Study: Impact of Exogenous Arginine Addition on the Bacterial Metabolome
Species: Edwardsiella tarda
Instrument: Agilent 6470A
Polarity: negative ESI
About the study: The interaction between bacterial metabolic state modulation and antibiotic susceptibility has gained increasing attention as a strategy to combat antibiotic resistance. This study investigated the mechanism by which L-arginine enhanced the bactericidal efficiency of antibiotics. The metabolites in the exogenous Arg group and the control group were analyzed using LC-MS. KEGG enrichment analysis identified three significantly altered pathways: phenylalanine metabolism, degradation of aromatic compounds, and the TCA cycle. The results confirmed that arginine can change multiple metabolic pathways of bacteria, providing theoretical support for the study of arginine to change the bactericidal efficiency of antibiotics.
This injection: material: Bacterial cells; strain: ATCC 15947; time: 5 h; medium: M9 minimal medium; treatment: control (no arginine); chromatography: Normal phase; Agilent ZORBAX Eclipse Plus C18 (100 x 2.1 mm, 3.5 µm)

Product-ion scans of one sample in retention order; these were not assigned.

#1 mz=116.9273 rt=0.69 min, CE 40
73.0282 1
99.9245 17
100.9248 1
116.9276 100

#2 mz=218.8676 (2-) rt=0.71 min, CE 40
87.9239 35
99.9243 35
103.9189 49
130.8876 100
130.9422 42
146.9371 24
162.8913 20
172.9563 11
174.8627 15
174.8772 63
178.8712 12
189.8494 21
221.9682 11
224.7571 11

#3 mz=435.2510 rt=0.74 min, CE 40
84.9371 11
99.9246 100
115.9195 18
167.0096 11
199.8492 11
224.8246 11
267.2324 87
274.8573 21
355.2597 10
379.8218 12
390.8136 10
435.2531 24

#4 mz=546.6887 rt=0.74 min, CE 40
52.4409 21
58.4655 18
61.6862 15
67.1924 15
78.9578 20
82.3986 18
91.2051 15
220.3837 100
356.7688 22

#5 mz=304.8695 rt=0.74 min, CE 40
87.9240 28
101.9237 27
102.9476 32
103.9190 43
118.9423 36
130.9428 27
130.9826 77
146.9375 23
158.9772 100
162.9326 34
174.9555 19
246.8109 19
248.9182 18
260.8777 49

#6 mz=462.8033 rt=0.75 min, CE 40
92.9188 20
99.9243 23
102.9473 13
110.9319 13
136.9084 15
180.8983 21
218.0397 100
218.0653 30
278.1238 12
285.1033 11

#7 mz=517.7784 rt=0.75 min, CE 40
82.1123 25
103.9192 32
205.8591 30
218.0295 100
218.0746 39
224.7682 40
243.1740 28
323.6519 28

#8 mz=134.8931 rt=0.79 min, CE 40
134.8397 1
134.8644 100
134.8956 1
135.0288 1

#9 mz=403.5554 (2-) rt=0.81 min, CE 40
78.9577 95
99.9247 42
102.9474 36
134.0459 40
146.9378 33
152.9951 17
190.9276 38
199.8509 22
215.8475 18
218.7531 100
257.8562 19
267.2324 79
303.4551 15
556.2454 14

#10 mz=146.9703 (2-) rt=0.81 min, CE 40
58.9577 18
87.9240 55
89.9242 2
90.9322 6
102.9475 100
103.9192 6
105.9344 5
123.9453 3

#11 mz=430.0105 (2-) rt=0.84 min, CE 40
60.1640 5
78.9577 100
80.1712 6
83.5351 5
99.9244 8
151.6230 6
218.4010 64
230.8540 7
265.8088 6
292.8151 7
303.4521 8
443.1179 7
554.5700 7
781.0725 9

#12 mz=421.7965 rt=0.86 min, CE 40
78.9574 33
99.9245 74
100.9242 23
102.9473 27
103.9189 29
152.9953 23
186.8951 25
221.2306 100
253.2175 67
263.8649 25
365.8080 37
387.1576 23
407.1779 24

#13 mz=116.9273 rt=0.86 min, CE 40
99.9245 18
100.9248 1
116.9276 100

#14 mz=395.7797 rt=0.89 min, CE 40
55.9493 21
57.0880 18
99.9244 24
126.8629 19
181.0442 15
186.2128 16
227.2005 100
279.7693 31
283.8003 49

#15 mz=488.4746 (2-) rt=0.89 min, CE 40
99.9244 83
102.9478 98
134.0455 45
136.9088 54
146.9375 91
217.0075 38
218.1906 50
218.2392 100
224.7596 63
322.8233 46
352.8575 39
394.3624 39
420.8414 47
447.0567 39

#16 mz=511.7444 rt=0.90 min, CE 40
84.8797 15
99.9246 22
103.9923 17
219.0339 30
219.0594 100
254.9360 17
297.8269 39

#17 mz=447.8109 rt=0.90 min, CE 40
99.9243 100
199.8505 64
269.8465 27
297.8288 29
369.0739 31
379.7430 31
401.8061 60

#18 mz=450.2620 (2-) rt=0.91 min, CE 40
94.6120 14
105.4323 14
116.7698 17
135.9758 16
139.0457 15
146.3393 14
159.1352 15
199.0478 15
201.8304 19
218.4920 33
218.5340 18
224.7553 18
253.2167 100
450.2628 56

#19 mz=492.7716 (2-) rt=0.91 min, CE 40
72.2379 29
91.2158 27
103.9195 23
146.8831 29
162.6239 21
199.8490 24
219.0903 75
219.1174 100
267.2341 35
278.8524 29
308.8068 24
336.8029 32
424.7844 80
514.3951 27

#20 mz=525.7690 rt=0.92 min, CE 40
103.9191 17
171.0352 17
219.1777 100
263.1531 15
307.8545 35

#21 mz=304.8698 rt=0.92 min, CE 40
74.9524 35
87.9240 71
101.9235 46
102.9472 34
103.9188 72
118.9423 100
130.9421 30
130.9823 74
146.9374 25
146.9596 31
158.9776 91
162.9323 77
174.9548 34
260.8794 43

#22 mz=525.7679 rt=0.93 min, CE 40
57.9974 63
102.9469 60
163.9947 72
169.0934 67
231.1860 68
307.8546 94
355.7274 100

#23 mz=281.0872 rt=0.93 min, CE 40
87.9240 22
99.9244 21
103.9188 54
115.9195 63
130.8874 57
130.9424 16
134.8937 84
174.8777 97
193.8593 18
218.8679 100
222.8185 39
224.9324 16
236.8455 21
236.8776 24

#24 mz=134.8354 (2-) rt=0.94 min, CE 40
218.8801 100

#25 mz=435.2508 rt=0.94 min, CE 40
95.0129 16
99.9246 82
115.9192 17
205.2628 15
224.7558 17
224.7785 21
267.2318 100
435.2523 41

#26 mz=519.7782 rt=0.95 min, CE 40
99.9243 62
221.0551 100
221.0802 79
227.0669 48
305.8594 72

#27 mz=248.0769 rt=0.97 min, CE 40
87.9241 31
92.9188 70
99.9246 100
100.9251 55
103.9190 65
117.9269 27
130.9421 27
136.9094 54
179.9355 42
180.8984 46
181.8969 77
184.8761 32
201.8783 59
229.8739 30

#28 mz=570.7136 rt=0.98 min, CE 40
65.9252 100
115.9789 95
190.8742 93
223.8733 82
242.2838 90
307.2146 94
421.2118 99

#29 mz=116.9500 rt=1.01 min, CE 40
99.9246 100
100.9248 9

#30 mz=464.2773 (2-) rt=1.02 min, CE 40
78.9578 11
87.7680 4
98.0673 5
162.6979 4
218.6658 8
218.6920 27
267.2329 100
268.2350 5
283.8008 12
303.4575 4
351.7874 4
464.2775 46
647.9575 5
835.4238 4

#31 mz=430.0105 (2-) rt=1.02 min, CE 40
63.6606 6
78.9579 100
99.9251 11
112.6195 6
172.8622 6
180.6725 6
197.0854 5
219.7551 5
220.2251 15
220.2515 23
582.6486 7

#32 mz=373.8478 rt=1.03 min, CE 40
97.0948 47
99.9248 59
197.0379 42
199.8504 57
202.0881 47
219.2117 65
219.2552 57
224.7661 100
233.1707 46
320.1187 45

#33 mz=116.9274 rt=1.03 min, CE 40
99.9246 17
100.9249 1
116.9277 100

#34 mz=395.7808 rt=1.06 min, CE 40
50.0129 23
99.9247 52
227.2016 100
283.8016 98

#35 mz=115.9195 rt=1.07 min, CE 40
99.9246 100
115.9196 61

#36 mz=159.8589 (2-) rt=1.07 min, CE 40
61.9871 100
73.0282 6
87.9237 7
87.9934 6
99.9245 9
103.9882 13
127.8695 32
131.9834 35
132.9800 9
141.8670 38
142.8895 6
159.8599 70
173.6885 6
220.9096 21

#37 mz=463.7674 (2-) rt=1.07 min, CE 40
78.9573 15
99.9246 11
113.4713 9
138.6370 9
218.3778 14
218.4231 22
224.7602 11
224.7822 11
258.2957 10
267.2325 100
283.8003 28
358.1798 11
369.8025 15
545.2357 10

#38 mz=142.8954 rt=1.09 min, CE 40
75.0074 100
98.9055 59
113.9249 35
128.0096 51

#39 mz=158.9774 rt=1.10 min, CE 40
61.9871 6
70.9976 8
86.9925 17
102.9874 36
114.9873 9
127.8689 2
130.9824 100
131.9833 6
158.9777 5

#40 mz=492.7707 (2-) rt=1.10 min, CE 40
73.2988 17
99.9248 16
113.8211 14
151.5166 14
153.4527 14
171.3229 15
218.9885 34
219.0144 100
267.2328 34
336.8051 33
565.1302 15
606.9638 15
901.6045 17
949.6273 19

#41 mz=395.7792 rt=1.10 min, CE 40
78.9576 32
99.9245 51
103.9186 36
215.9860 25
227.2012 100
279.7693 38
283.8004 60

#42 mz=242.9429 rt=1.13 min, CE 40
118.9648 17
122.8925 2
146.9600 80
174.9552 100
218.7570 10

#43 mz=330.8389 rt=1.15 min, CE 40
92.9275 16
99.9245 46
136.9087 23
138.9055 18
146.9597 29
172.8627 22
172.8848 96
174.9550 39
182.8965 15
200.8794 73
216.8545 15
276.8658 21
302.8449 48
330.8378 100

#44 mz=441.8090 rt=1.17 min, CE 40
59.0545 16
103.9193 17
174.9551 25
213.2342 15
219.2040 100
283.7996 32
293.7580 16
299.8202 22
310.3664 14
347.8584 16
385.7990 19
397.7989 15
403.0078 18

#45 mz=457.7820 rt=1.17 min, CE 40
60.2668 14
68.8446 16
80.6628 14
87.4186 13
93.9514 14
103.9190 26
118.7066 13
219.4536 100
236.6498 18
307.8548 27
333.5564 18

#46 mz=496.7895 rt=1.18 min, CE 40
61.3734 22
79.7867 20
81.3224 21
201.6707 23
220.0923 100
230.2708 20

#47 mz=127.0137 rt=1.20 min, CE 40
71.0128 5
82.9881 10
86.0235 17
99.0073 7
100.0391 13
127.0135 100

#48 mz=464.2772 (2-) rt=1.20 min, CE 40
78.9572 6
97.3105 5
99.9244 6
140.0106 6
176.0425 6
178.6161 5
196.0368 7
219.7132 26
246.2745 5
267.2328 100
283.8005 14
383.2258 6
464.2771 56
835.5228 5

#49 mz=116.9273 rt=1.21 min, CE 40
99.9245 16
100.9247 1
116.9276 100

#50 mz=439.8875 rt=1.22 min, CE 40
87.9237 12
99.9248 8
102.9476 9
103.9188 37
112.9844 17
118.9426 6
146.9378 12
176.0437 8
191.1549 6
219.9097 27
235.9259 100
287.8713 8

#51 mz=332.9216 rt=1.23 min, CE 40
112.9844 100
154.0613 2
180.9724 10
219.1104 4

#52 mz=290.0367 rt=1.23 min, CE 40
81.0448 3
93.0444 8
103.9191 5
115.9196 5
136.0509 2
137.0347 9
154.0611 100
176.0431 13
206.8974 3
218.8513 7
222.0495 21
244.0313 7
261.8898 2

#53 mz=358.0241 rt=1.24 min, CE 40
90.9322 4
93.0444 6
102.9476 5
103.9191 4
112.9841 5
115.9192 8
137.0345 9
154.0611 100
176.0434 29
206.8969 12
218.9402 7
218.9666 17
222.0496 24
244.0311 20

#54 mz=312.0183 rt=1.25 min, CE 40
78.9579 6
81.0447 10
103.9188 6
108.0554 4
110.0714 4
116.9273 14
176.0431 100
179.9855 5
217.9640 19
225.9917 8
244.0309 48
268.0255 9
294.1206 4
312.0180 7

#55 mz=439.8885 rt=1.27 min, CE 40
78.9578 54
87.9241 28
103.9189 27
104.0334 30
221.2049 30
221.2264 100
235.9254 60
388.8226 23

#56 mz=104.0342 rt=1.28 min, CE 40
72.0079 96
74.0236 100
104.0341 71

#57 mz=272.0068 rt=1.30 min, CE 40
78.9578 48
94.9237 2
116.9272 10
140.0107 47
152.9947 14
214.0480 100
272.0071 16

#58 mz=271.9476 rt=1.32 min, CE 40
78.9578 47
94.9238 2
96.9682 4
116.9272 12
140.0107 44
152.9946 14
214.0480 100

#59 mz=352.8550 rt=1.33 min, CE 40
78.9577 32
87.9240 37
99.9242 50
102.9475 93
103.9191 20
116.9273 100
118.8982 29
130.8868 21
146.9374 68
174.8777 20
190.9274 30
192.8987 28
218.8680 43
262.8589 25

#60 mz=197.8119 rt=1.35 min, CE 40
160.8412 37
162.8383 100

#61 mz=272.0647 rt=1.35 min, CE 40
78.9577 59
96.9683 19
103.9190 4
116.9273 19
127.8690 7
131.0817 6
140.0106 47
152.9947 13
157.8620 3
159.8595 4
214.0237 3
214.0479 100
214.0715 3
235.9413 4

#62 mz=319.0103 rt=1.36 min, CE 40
78.9577 24
99.9246 72
103.9190 100
116.9269 27
124.8904 26
125.8721 24
126.8801 29
160.8406 30
207.8306 27
212.9954 23
220.0895 88
228.0065 26
249.0960 24
274.0133 29

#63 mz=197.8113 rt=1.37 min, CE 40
160.8411 38
162.8383 100
197.8074 78

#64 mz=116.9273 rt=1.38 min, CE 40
74.0236 1
99.9245 17
100.9248 1
116.9276 100

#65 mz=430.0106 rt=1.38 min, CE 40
71.9401 13
78.9578 97
130.1743 12
148.9079 29
187.8499 15
219.0983 100
243.0422 12

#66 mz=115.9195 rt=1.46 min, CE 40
99.9246 100
115.9196 68

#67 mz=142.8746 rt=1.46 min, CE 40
75.0075 100
99.9244 5
113.9251 3
142.8748 4

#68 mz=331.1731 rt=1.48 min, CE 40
56.9395 32
78.9577 57
92.9282 36
99.9244 95
160.8412 47
219.7630 33
219.7810 51
224.7719 56
245.1613 43
271.1417 100
288.1710 59
331.1725 95

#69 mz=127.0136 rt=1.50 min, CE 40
71.0124 5
85.0283 6
86.0234 15
99.0071 7
100.0390 9
127.0134 100

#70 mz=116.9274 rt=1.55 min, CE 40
99.9245 17
100.9247 1
116.9277 100

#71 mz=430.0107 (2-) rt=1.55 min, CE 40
61.4446 7
65.1449 9
78.9577 100
88.8128 7
91.5964 6
95.1845 7
99.9247 7
111.7405 8
119.1862 8
149.0731 8
219.6977 28
219.7237 15
332.9879 7
486.6140 7

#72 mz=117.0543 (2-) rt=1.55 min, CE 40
99.9246 100
100.9247 9

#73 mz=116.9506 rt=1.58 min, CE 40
99.9246 100
100.9247 9

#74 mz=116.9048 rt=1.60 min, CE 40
99.9246 100
100.9247 8
116.9074 8

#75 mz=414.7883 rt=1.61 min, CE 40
51.9657 20
205.1453 24
221.1607 100
235.1181 23
258.8219 54
346.8020 50
396.0308 23

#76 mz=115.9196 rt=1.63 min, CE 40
99.9247 100
115.9198 96

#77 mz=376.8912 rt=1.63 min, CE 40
70.0972 9
99.9245 26
103.9185 17
163.7958 12
218.2441 100
344.8636 12

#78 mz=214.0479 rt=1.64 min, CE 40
78.9578 97
99.9243 10
103.9190 17
116.9273 4
123.8766 30
124.8844 5
125.8714 4
140.0106 76
146.0443 5
152.9948 24
155.8665 24
177.9010 4
181.8966 4
214.0479 100

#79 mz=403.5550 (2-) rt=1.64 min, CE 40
78.9579 66
84.5568 14
114.0874 17
152.9943 20
162.5390 16
220.5186 93
267.2032 23
267.2313 100

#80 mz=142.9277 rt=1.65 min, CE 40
75.0075 100
111.9670 13
113.9254 19

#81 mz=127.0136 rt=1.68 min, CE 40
71.0126 5
82.9886 4
83.0490 4
85.0281 6
86.0236 12
100.0390 11
127.0135 100

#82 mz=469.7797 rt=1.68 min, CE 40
62.9448 46
73.3321 49
76.8082 49
209.1165 49
218.3560 100
218.3984 57
224.7728 76
226.4344 54

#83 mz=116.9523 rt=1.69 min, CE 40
99.9246 100
100.9248 9
116.9539 6

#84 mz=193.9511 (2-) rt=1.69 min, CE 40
90.9221 8
90.9324 25
91.9201 12
91.9300 12
92.9277 100
103.9190 17
132.8668 12
148.9178 16
149.8724 12
158.8458 58
162.8385 24
219.6597 29
219.6859 14
333.4545 8

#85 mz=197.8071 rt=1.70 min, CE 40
61.9871 4
87.9240 7
103.9189 48
108.9136 4
108.9342 2
122.8930 25
123.9007 14
141.9114 13
153.8983 2
160.8411 36
162.8380 100
169.9066 9
197.8072 80

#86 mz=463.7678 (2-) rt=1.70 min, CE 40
73.1585 8
76.6772 9
78.9578 12
102.8069 9
106.4939 9
221.3892 38
267.2326 100
283.7986 12
502.7309 9
610.2177 10

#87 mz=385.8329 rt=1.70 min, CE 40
99.9245 25
138.8246 24
220.0602 100
220.0864 61
271.8392 44

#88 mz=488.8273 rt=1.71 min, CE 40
102.9476 30
158.1669 18
174.8761 19
218.8683 26
221.0704 100
352.8547 49
412.4599 21
455.5366 21

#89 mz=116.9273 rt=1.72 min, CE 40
99.9245 17
100.9247 1
116.9276 100

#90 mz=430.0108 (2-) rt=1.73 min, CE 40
67.0330 9
78.9578 100
131.0441 7
201.5136 8
221.0187 33
221.0444 15
404.2375 9
654.3979 9
799.7015 12

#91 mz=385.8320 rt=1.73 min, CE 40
52.6530 14
99.9243 26
101.3913 15
114.3311 13
174.4346 19
220.2135 100
264.5010 19
271.8382 31
